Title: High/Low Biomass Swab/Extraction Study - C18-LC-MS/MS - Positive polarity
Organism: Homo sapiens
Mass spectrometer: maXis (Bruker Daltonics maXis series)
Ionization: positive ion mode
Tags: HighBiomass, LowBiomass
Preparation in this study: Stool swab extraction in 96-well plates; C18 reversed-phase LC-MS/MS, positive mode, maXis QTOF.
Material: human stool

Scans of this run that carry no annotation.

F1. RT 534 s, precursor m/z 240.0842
mz_values = np.array([85.0990, 86.0591, 87.0471, 105.0305, 117.0927, 138.1471, 138.9779, 153.0547, 155.0906, 155.1203, 158.0803, 163.0729, 169.0954, 172.0956, 172.8284, 173.0951, 175.0362, 183.0547, 183.9103, 222.1284, 240.0816])
intensity_values = np.array([63, 13, 43, 24, 26, 12, 38, 33, 30, 45, 32, 52, 15, 100, 11, 29, 38, 32, 21, 25, 96])

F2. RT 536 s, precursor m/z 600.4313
mz_values = np.array([81.0334, 115.1109, 116.1151, 117.0914, 127.1491, 175.1336, 185.1346, 214.1556, 215.1585, 231.1978, 243.1731, 259.0970, 272.1899, 283.1829, 289.2332, 301.2169, 359.2615, 365.1297, 366.1368, 371.2452, 405.3850, 597.3752])
intensity_values = np.array([35, 100, 27, 78, 32, 40, 39, 98, 30, 64, 93, 28, 63, 30, 41, 35, 29, 92, 41, 39, 27, 30])

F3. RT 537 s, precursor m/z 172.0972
mz_values = np.array([77.8944, 87.0445, 112.0579, 114.0897])
intensity_values = np.array([4, 100, 45, 41])

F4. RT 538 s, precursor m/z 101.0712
mz_values = np.array([100.0619, 101.0713, 101.5390])
intensity_values = np.array([32, 100, 13])

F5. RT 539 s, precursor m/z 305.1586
mz_values = np.array([96.9208, 147.1385, 174.0145, 185.1122, 189.0498, 189.1291, 224.1242, 227.0506, 235.8949, 235.9163, 238.0802, 242.9488, 243.9788, 244.1589, 247.1066, 259.0424, 262.1718, 285.2810, 286.8312, 289.2776, 303.1501, 305.1574])
intensity_values = np.array([10, 5, 8, 8, 6, 9, 7, 6, 8, 9, 9, 7, 7, 8, 7, 7, 5, 6, 7, 6, 10, 100])

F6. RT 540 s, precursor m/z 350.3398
mz_values = np.array([90.9783, 125.1371, 161.0951, 183.1044, 217.0816, 224.0974, 224.1272, 239.1275, 240.3034, 251.1674, 255.0103, 283.1627, 287.1579, 291.1540, 301.1857, 301.9280, 307.0869, 308.3181, 311.1558, 315.3149, 333.2011, 350.3414])
intensity_values = np.array([14, 16, 14, 12, 10, 10, 12, 17, 15, 10, 10, 11, 11, 11, 13, 18, 14, 15, 10, 15, 13, 100])

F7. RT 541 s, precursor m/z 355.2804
mz_values = np.array([101.0729, 110.0695, 111.1212, 115.0857, 124.0874, 129.0777, 199.1427, 205.1095, 207.0847, 226.9490, 229.1136, 230.1229, 266.1336, 283.1161, 285.0933, 294.2769, 296.1284, 312.1529, 321.2660, 321.3277, 353.3500, 355.2813])
intensity_values = np.array([13, 11, 14, 20, 13, 13, 10, 12, 15, 13, 16, 18, 15, 10, 14, 9, 15, 10, 17, 10, 28, 100])

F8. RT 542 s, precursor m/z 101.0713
mz_values = np.array([99.1572, 101.0712])
intensity_values = np.array([13, 100])

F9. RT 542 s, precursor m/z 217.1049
mz_values = np.array([80.9491, 82.9487, 90.9784, 97.0736, 102.0949, 144.1061, 148.9384, 157.0706, 158.0313, 158.0844, 159.0878, 174.0882, 175.1338, 176.1166, 177.0466, 201.0693, 202.0176, 217.1064])
intensity_values = np.array([13, 12, 17, 17, 9, 12, 11, 8, 16, 19, 14, 21, 9, 14, 17, 12, 13, 100])

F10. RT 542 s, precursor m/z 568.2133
mz_values = np.array([169.1345, 197.1417, 218.9224, 226.9550, 241.2353, 251.1311, 253.1472, 254.0985, 255.0868, 264.2701, 265.0838, 276.2833, 280.2565, 324.3177, 335.9493, 337.1048, 338.1071, 340.9236, 424.7538, 430.9099, 552.4969, 566.5283])
intensity_values = np.array([12, 13, 15, 12, 13, 17, 12, 23, 13, 12, 12, 15, 12, 16, 14, 100, 58, 12, 18, 12, 15, 14])

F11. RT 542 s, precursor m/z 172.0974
mz_values = np.array([103.9535, 112.0790, 112.0938, 116.9746, 157.0606, 172.0992])
intensity_values = np.array([4, 68, 39, 26, 32, 100])

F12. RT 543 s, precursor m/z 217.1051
mz_values = np.array([76.0265, 77.0039, 77.0475, 81.0349, 82.9468, 83.9749, 123.0752, 131.0732, 157.0705, 160.0774, 163.1051, 175.0917, 175.1101, 176.1166, 178.0798, 183.1026, 217.1043])
intensity_values = np.array([7, 17, 2, 15, 9, 16, 12, 9, 14, 5, 16, 6, 20, 13, 17, 14, 100])

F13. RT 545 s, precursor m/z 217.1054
mz_values = np.array([82.9414, 132.9875, 149.0815, 158.0762, 159.0652, 159.9691, 162.1163, 170.1573, 173.1084, 174.1012, 175.0285, 176.0505, 176.9935, 183.1052, 194.0136, 201.1368, 202.0995, 217.1053])
intensity_values = np.array([11, 14, 16, 31, 12, 5, 8, 7, 16, 12, 12, 8, 6, 15, 12, 14, 20, 100])

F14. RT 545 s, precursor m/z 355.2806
mz_values = np.array([82.9468, 124.0830, 164.1605, 172.0036, 179.1212, 189.0472, 212.2347, 229.0835, 230.1379, 242.8436, 255.2391, 257.1262, 270.1477, 271.1191, 280.1631, 297.1350, 311.1770, 311.3383, 315.1703, 339.3466, 353.3490, 355.2833])
intensity_values = np.array([13, 9, 10, 9, 10, 9, 10, 9, 9, 8, 8, 8, 8, 9, 9, 9, 9, 8, 9, 8, 13, 100])

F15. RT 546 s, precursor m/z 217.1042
mz_values = np.array([80.9491, 109.1018, 134.0168, 144.0990, 146.0555, 148.9385, 157.0607, 158.0814, 160.1001, 163.0620, 163.8348, 166.0050, 172.1133, 173.0667, 175.1008, 177.1075, 188.1028, 198.1061, 198.1844, 199.1036, 217.1031])
intensity_values = np.array([14, 13, 19, 8, 11, 10, 12, 21, 6, 14, 6, 9, 12, 17, 13, 12, 24, 13, 14, 16, 100])

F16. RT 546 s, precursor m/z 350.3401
mz_values = np.array([97.0639, 99.1158, 109.1018, 114.1258, 142.1581, 151.0902, 153.1337, 163.9060, 173.1295, 193.9142, 201.0243, 211.0346, 224.2437, 224.7531, 278.7708, 291.1206, 330.0033, 333.2957, 334.1553, 335.1810, 348.3238, 350.3402])
intensity_values = np.array([26, 29, 42, 34, 34, 35, 26, 25, 27, 43, 28, 30, 28, 32, 26, 33, 41, 24, 28, 26, 30, 100])

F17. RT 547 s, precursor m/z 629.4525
mz_values = np.array([101.0961, 115.1105, 117.0904, 135.1030, 173.1544, 185.1353, 214.1561, 225.1376, 233.1787, 235.1507, 243.1771, 248.1676, 301.7142, 302.2187, 328.7619, 369.2640, 372.1119, 387.2629, 429.2798, 599.4670, 608.7467, 627.4838])
intensity_values = np.array([18, 55, 26, 19, 100, 18, 66, 20, 36, 20, 34, 17, 17, 16, 16, 20, 16, 22, 23, 16, 16, 26])

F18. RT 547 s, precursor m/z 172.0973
mz_values = np.array([87.0414, 101.0809, 114.0897, 130.0645, 139.1399])
intensity_values = np.array([61, 100, 95, 68, 90])

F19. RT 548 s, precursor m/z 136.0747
mz_values = np.array([96.0830, 105.0388, 121.9639, 125.0128, 136.0723])
intensity_values = np.array([25, 30, 21, 25, 100])

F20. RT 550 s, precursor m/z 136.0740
mz_values = np.array([95.0703, 96.0654, 109.0789, 122.0868, 136.0764])
intensity_values = np.array([38, 30, 26, 41, 100])

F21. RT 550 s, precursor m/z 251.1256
mz_values = np.array([82.9414, 110.0591, 112.0895, 136.0892, 171.1104, 179.1213, 184.8960, 191.1168, 193.0677, 212.1160, 232.9788, 233.1154, 251.1264])
intensity_values = np.array([17, 9, 23, 19, 21, 13, 31, 6, 26, 19, 17, 22, 100])

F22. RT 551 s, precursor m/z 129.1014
mz_values = np.array([128.0475, 128.0812, 129.0686, 129.1017])
intensity_values = np.array([22, 25, 15, 100])

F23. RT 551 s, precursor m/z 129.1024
mz_values = np.array([89.0373, 129.1007])
intensity_values = np.array([5, 100])

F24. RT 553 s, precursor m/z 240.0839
mz_values = np.array([75.0070, 87.0394, 97.1087, 105.0346, 125.1282, 158.0803, 163.0777, 164.0821, 168.1041, 171.8131, 172.0975, 179.0652, 180.0776, 181.1357, 184.2097, 186.2201, 195.0950, 207.1015, 221.1161, 240.0828])
intensity_values = np.array([23, 20, 19, 7, 18, 35, 30, 35, 24, 11, 52, 32, 30, 43, 15, 20, 23, 24, 21, 100])

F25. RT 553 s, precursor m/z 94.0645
mz_values = np.array([94.0655])
intensity_values = np.array([100])

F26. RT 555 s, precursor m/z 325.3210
mz_values = np.array([80.9477, 90.9784, 97.1146, 125.1326, 130.8250, 147.1215, 155.0832, 158.9625, 173.1029, 181.0795, 190.9709, 191.0588, 209.1552, 216.1188, 241.2318, 257.1163, 258.1215, 309.2961, 323.0901, 323.1295, 323.2403, 325.3185])
intensity_values = np.array([40, 70, 43, 42, 40, 47, 31, 45, 36, 31, 36, 36, 26, 33, 41, 26, 30, 34, 35, 36, 42, 100])

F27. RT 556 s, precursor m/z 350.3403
mz_values = np.array([80.9508, 125.9391, 137.0836, 177.1310, 208.1100, 212.2056, 220.1122, 233.9051, 245.8518, 294.0993, 294.1606, 321.3238, 322.0370, 331.3150, 333.2032, 333.3037, 334.1947, 334.3069, 335.1403, 336.3134, 348.2749, 350.3428])
intensity_values = np.array([9, 10, 8, 7, 7, 10, 11, 8, 8, 10, 8, 11, 9, 11, 15, 12, 9, 9, 9, 11, 11, 100])

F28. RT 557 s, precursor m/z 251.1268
mz_values = np.array([82.9432, 139.1234, 151.0959, 152.0579, 163.0365, 172.0991, 184.1021, 193.0152, 194.0691, 204.1340, 218.0818, 234.1547])
intensity_values = np.array([68, 65, 96, 59, 82, 100, 62, 51, 71, 81, 41, 54])

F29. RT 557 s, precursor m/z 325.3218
mz_values = np.array([90.9759, 123.1171, 158.9655, 172.0975, 173.1319, 190.0573, 190.9052, 206.0473, 217.1081, 236.2067, 259.0970, 264.2460, 265.0384, 267.1205, 285.9701, 291.2018, 298.1984, 307.1812, 308.1717, 308.3043, 323.0370, 325.3224])
intensity_values = np.array([45, 23, 31, 34, 21, 39, 39, 35, 29, 30, 23, 35, 32, 26, 37, 29, 32, 30, 23, 30, 30, 100])

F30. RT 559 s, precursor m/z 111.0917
mz_values = np.array([82.9396, 111.0905])
intensity_values = np.array([7, 100])

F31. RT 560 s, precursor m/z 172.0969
mz_values = np.array([87.0914, 111.0876, 115.0472, 128.0452, 143.0934, 155.1180, 156.0827, 157.1327, 172.0996])
intensity_values = np.array([55, 63, 37, 54, 49, 37, 48, 75, 100])

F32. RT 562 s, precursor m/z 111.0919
mz_values = np.array([110.0698, 111.0268, 111.0625, 111.0915, 111.1148])
intensity_values = np.array([49, 9, 21, 100, 39])

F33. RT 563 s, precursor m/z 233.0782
mz_values = np.array([98.9157, 104.0061, 130.0892, 147.1167, 149.0766, 151.1202, 154.9694, 158.0761, 172.0975, 175.0573, 175.0941, 176.0847, 185.8812, 188.0806, 189.1072, 190.1421, 190.9023, 192.0798, 192.1542, 193.1062, 208.9196, 233.0793])
intensity_values = np.array([7, 12, 11, 11, 14, 16, 12, 8, 54, 16, 10, 15, 9, 9, 12, 11, 10, 9, 13, 11, 10, 100])

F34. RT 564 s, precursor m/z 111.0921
mz_values = np.array([110.0153, 110.0608, 110.0693, 110.0730, 111.0648, 111.0923])
intensity_values = np.array([28, 70, 32, 65, 58, 100])

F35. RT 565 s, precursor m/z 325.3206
mz_values = np.array([90.9740, 103.0776, 107.9667, 137.1327, 149.1017, 158.9575, 166.1254, 186.1092, 186.9782, 189.0446, 212.0929, 216.0461, 225.0780, 227.2247, 258.1348, 263.1161, 268.1093, 282.3088, 305.9491, 323.1765, 323.3088, 325.3213])
intensity_values = np.array([49, 23, 23, 24, 24, 22, 23, 23, 23, 27, 22, 18, 20, 21, 19, 19, 19, 21, 21, 31, 19, 100])

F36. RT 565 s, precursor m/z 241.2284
mz_values = np.array([87.0433, 99.0543, 158.0814, 172.0981, 172.1289, 173.1032, 175.1338, 181.0316, 182.0710, 183.0973, 184.2101, 185.1233, 194.0775, 200.0641, 200.1991, 215.1586, 223.1285, 237.9057, 238.9526, 241.2281])
intensity_values = np.array([30, 35, 50, 34, 75, 34, 26, 31, 15, 21, 28, 40, 35, 32, 23, 26, 26, 27, 12, 100])

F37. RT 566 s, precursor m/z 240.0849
mz_values = np.array([87.0452, 105.0308, 108.0061, 158.0801, 158.1340, 159.0755, 163.0729, 163.0926, 163.9138, 168.1252, 169.0855, 172.0979, 172.1265, 173.0197, 174.1067, 181.1308, 186.2206, 221.1167, 224.0831, 240.0871])
intensity_values = np.array([23, 25, 5, 47, 8, 25, 32, 20, 25, 36, 23, 100, 4, 25, 23, 35, 7, 26, 17, 77])

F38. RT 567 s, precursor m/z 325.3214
mz_values = np.array([90.9778, 94.0670, 135.0893, 139.1471, 158.9625, 162.1418, 171.1497, 205.2037, 207.9527, 213.2412, 215.0976, 219.0541, 224.0771, 241.2263, 256.9958, 264.1752, 267.2736, 269.1132, 283.3205, 306.2172, 308.1057, 323.1268])
intensity_values = np.array([100, 74, 91, 59, 65, 71, 90, 93, 81, 79, 66, 76, 65, 63, 88, 82, 76, 85, 69, 66, 72, 57])

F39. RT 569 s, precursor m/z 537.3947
mz_values = np.array([158.0890, 211.1474, 215.0598, 216.9240, 217.0880, 226.9554, 243.9514, 250.2542, 261.1048, 268.1227, 306.2547, 307.1609, 337.1078, 338.1018, 364.9637, 386.9541, 397.7920, 452.8461, 480.1978, 519.2800, 535.3950, 537.3965])
intensity_values = np.array([16, 14, 12, 12, 12, 11, 12, 22, 13, 16, 13, 13, 11, 12, 16, 19, 19, 13, 12, 18, 12, 100])

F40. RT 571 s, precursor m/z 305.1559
mz_values = np.array([87.0487, 98.8900, 101.0628, 129.9374, 140.1029, 167.0695, 190.0188, 193.0813, 238.0802, 245.1385, 261.0334, 287.2017, 288.1526, 303.1466])
intensity_values = np.array([56, 5, 28, 52, 40, 44, 48, 35, 34, 46, 51, 41, 72, 100])

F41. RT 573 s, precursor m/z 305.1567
mz_values = np.array([84.9194, 95.0257, 107.0513, 134.0696, 138.9054, 162.0935, 175.0837, 176.0663, 197.0746, 205.1351, 220.1182, 225.0838, 235.1170, 238.0742, 249.1236, 251.0572, 300.0793, 303.1402, 305.1570])
intensity_values = np.array([8, 15, 12, 10, 8, 8, 10, 6, 10, 12, 7, 10, 8, 9, 3, 8, 19, 19, 100])

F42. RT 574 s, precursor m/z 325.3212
mz_values = np.array([90.9791, 105.0714, 111.1213, 120.9887, 148.9384, 158.9627, 171.1496, 173.1608, 181.0852, 186.1140, 196.1715, 207.1134, 230.8625, 243.1351, 258.8924, 278.1570, 279.1227, 282.0167, 282.3239, 308.1579, 323.3196, 325.3191])
intensity_values = np.array([60, 33, 27, 26, 23, 33, 36, 31, 28, 36, 31, 25, 30, 27, 30, 38, 35, 22, 31, 38, 25, 100])

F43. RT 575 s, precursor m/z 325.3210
mz_values = np.array([90.9744, 97.1030, 158.9639, 158.9825, 184.9825, 186.2269, 199.1763, 205.0867, 207.1361, 243.8920, 244.1125, 251.0069, 252.1074, 258.8858, 282.3070, 285.2745, 306.1681, 310.0697, 323.1549, 323.1848, 325.3219])
intensity_values = np.array([17, 27, 40, 28, 21, 23, 22, 22, 15, 19, 21, 16, 21, 19, 21, 21, 21, 8, 17, 22, 100])

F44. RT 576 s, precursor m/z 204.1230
mz_values = np.array([101.0601, 106.0683, 111.0542, 120.0414, 123.0774, 130.0848, 130.1302, 133.9729, 144.0988, 145.0742, 151.1045, 162.1087, 162.9075, 164.0943, 178.1195, 179.9818, 186.1146, 204.1209])
intensity_values = np.array([58, 61, 8, 45, 20, 18, 14, 16, 44, 43, 39, 48, 45, 51, 36, 30, 55, 100])

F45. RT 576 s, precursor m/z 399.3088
mz_values = np.array([86.0942, 167.0748, 171.0636, 172.1001, 174.0225, 185.8895, 205.0867, 233.9631, 244.0628, 255.1026, 258.0963, 260.8569, 315.9333, 333.2034, 338.1062, 357.1371, 381.3965, 397.2180, 397.2942, 397.3251, 397.4226, 399.3086])
intensity_values = np.array([20, 13, 16, 20, 19, 15, 18, 18, 13, 14, 16, 15, 13, 15, 12, 15, 14, 14, 14, 17, 14, 100])

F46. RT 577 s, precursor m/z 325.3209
mz_values = np.array([75.0536, 90.9879, 125.0794, 126.0932, 129.1026, 136.0452, 143.1173, 158.9640, 185.0205, 190.8998, 191.0289, 208.9256, 214.1129, 216.9237, 217.1375, 226.1261, 241.2230, 270.2688, 283.2567, 284.8114, 285.2713, 325.3210])
intensity_values = np.array([23, 17, 23, 17, 18, 18, 19, 27, 21, 24, 12, 12, 21, 31, 19, 17, 15, 16, 15, 13, 24, 100])

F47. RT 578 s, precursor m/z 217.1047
mz_values = np.array([80.9473, 82.9451, 90.9747, 101.0570, 109.0769, 109.0914, 120.9866, 131.0892, 136.0847, 144.1069, 149.0428, 158.0825, 160.0875, 172.0951, 177.1181, 190.1308, 191.1225, 201.1145, 202.0941, 217.1060])
intensity_values = np.array([18, 17, 13, 20, 19, 6, 13, 6, 18, 22, 6, 20, 10, 18, 13, 16, 19, 18, 13, 100])

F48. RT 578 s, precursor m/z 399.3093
mz_values = np.array([89.0600, 147.0374, 160.9944, 162.9123, 167.0107, 167.0885, 177.1075, 181.1521, 190.9041, 200.9538, 225.1556, 251.1017, 260.9150, 262.1207, 331.2397, 336.8538, 359.2998, 365.3167, 370.1702, 397.2832, 397.3291, 399.3073])
intensity_values = np.array([14, 11, 12, 10, 11, 17, 14, 13, 12, 13, 17, 11, 11, 11, 11, 13, 12, 11, 13, 11, 11, 100])

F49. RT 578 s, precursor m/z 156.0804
mz_values = np.array([96.0731, 156.0787])
intensity_values = np.array([28, 100])

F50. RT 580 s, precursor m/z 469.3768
mz_values = np.array([129.1004, 136.0429, 167.0775, 172.0888, 189.0556, 231.0952, 231.1356, 233.0033, 234.0849, 254.0933, 262.1110, 279.7110, 287.1752, 302.0770, 337.1042, 337.1421, 368.4393, 401.1732, 432.3479, 467.2460, 467.4043, 469.3755])
intensity_values = np.array([24, 22, 32, 21, 21, 20, 22, 23, 21, 21, 22, 18, 28, 26, 26, 23, 29, 21, 22, 21, 100, 87])

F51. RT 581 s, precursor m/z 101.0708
mz_values = np.array([100.0798, 100.0831, 100.1197, 101.0715, 101.1068])
intensity_values = np.array([28, 27, 40, 100, 27])

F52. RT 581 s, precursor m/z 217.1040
mz_values = np.array([80.9463, 87.9526, 101.0609, 149.0863, 150.9932, 151.0763, 158.0788, 160.0924, 173.0691, 175.1074, 176.9512, 183.1012, 186.0711, 190.1066, 199.0977, 199.8418, 201.1086, 202.0994, 208.0929, 215.0855, 215.2343, 217.1062])
intensity_values = np.array([14, 14, 14, 11, 4, 23, 16, 14, 19, 11, 14, 14, 14, 9, 12, 11, 8, 12, 1, 18, 9, 100])

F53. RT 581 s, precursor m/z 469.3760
mz_values = np.array([104.9715, 109.1037, 158.9729, 163.0034, 172.0975, 177.0438, 230.0022, 261.1086, 267.0879, 279.8171, 280.8091, 287.1746, 290.0594, 309.1461, 318.0571, 343.8664, 387.2076, 400.9976, 409.1968, 424.2783, 467.4089, 469.3728])
intensity_values = np.array([34, 22, 18, 13, 16, 15, 17, 17, 15, 18, 22, 16, 15, 21, 14, 18, 16, 17, 15, 16, 53, 100])

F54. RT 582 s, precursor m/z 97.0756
mz_values = np.array([90.3895, 97.0765])
intensity_values = np.array([3, 100])

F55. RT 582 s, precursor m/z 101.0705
mz_values = np.array([100.8572, 101.0310, 101.0705, 101.3229])
intensity_values = np.array([15, 2, 100, 7])

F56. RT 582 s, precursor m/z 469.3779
mz_values = np.array([158.9625, 214.1449, 233.0639, 243.1010, 254.0989, 261.1076, 284.8383, 287.1712, 288.1788, 328.2177, 343.0118, 344.2354, 382.2397, 397.1889, 423.3699, 466.5386, 467.2563, 467.3095, 467.3501, 467.4049, 467.4595, 469.3773])
intensity_values = np.array([11, 11, 10, 11, 10, 15, 12, 25, 12, 12, 10, 10, 12, 11, 11, 10, 10, 11, 10, 31, 12, 100])

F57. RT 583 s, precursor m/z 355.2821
mz_values = np.array([111.0898, 125.0817, 150.1370, 172.0767, 197.1138, 212.0929, 217.0877, 217.1082, 226.9491, 230.1049, 247.2476, 258.1156, 266.1855, 273.1461, 279.3054, 285.0799, 286.9831, 336.3211, 338.3441, 353.0744, 353.3571, 355.2830])
intensity_values = np.array([13, 15, 20, 15, 16, 15, 16, 16, 23, 14, 17, 16, 15, 14, 13, 15, 19, 15, 15, 18, 18, 100])

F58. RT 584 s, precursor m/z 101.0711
mz_values = np.array([100.0721, 101.0720, 101.4291, 101.5453])
intensity_values = np.array([18, 100, 8, 3])

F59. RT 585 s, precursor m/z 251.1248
mz_values = np.array([84.0296, 125.0351, 140.9871, 149.0890, 175.1103, 184.8908, 191.1142, 192.9602, 206.1218, 244.7780, 249.1836, 251.1225])
intensity_values = np.array([44, 33, 24, 19, 24, 28, 37, 45, 31, 7, 28, 100])

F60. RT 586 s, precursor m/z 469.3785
mz_values = np.array([104.9737, 106.9528, 129.1073, 157.9940, 213.1426, 216.9650, 226.2042, 243.9359, 244.9150, 264.1430, 267.1631, 272.9362, 287.1768, 297.1767, 302.8830, 310.8445, 337.1116, 356.2050, 407.2454, 450.4335, 467.4043, 469.3771])
intensity_values = np.array([15, 17, 19, 20, 16, 16, 15, 14, 14, 15, 14, 14, 21, 16, 15, 14, 20, 16, 15, 14, 16, 100])

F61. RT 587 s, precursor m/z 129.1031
mz_values = np.array([88.0759, 129.1038])
intensity_values = np.array([15, 100])

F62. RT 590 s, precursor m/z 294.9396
mz_values = np.array([80.9473, 90.9774, 158.9649, 159.1155, 172.0925, 182.1892, 186.9728, 196.0880, 222.1674, 226.7964, 226.9518, 227.7826, 249.1490, 250.1102, 252.1360, 253.1378, 254.1067, 277.2591, 280.1401, 293.1016, 293.1390])
intensity_values = np.array([18, 78, 100, 11, 28, 15, 25, 14, 14, 16, 98, 18, 15, 23, 22, 11, 31, 30, 22, 18, 21])

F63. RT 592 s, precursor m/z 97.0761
mz_values = np.array([79.6360, 97.0761])
intensity_values = np.array([2, 100])
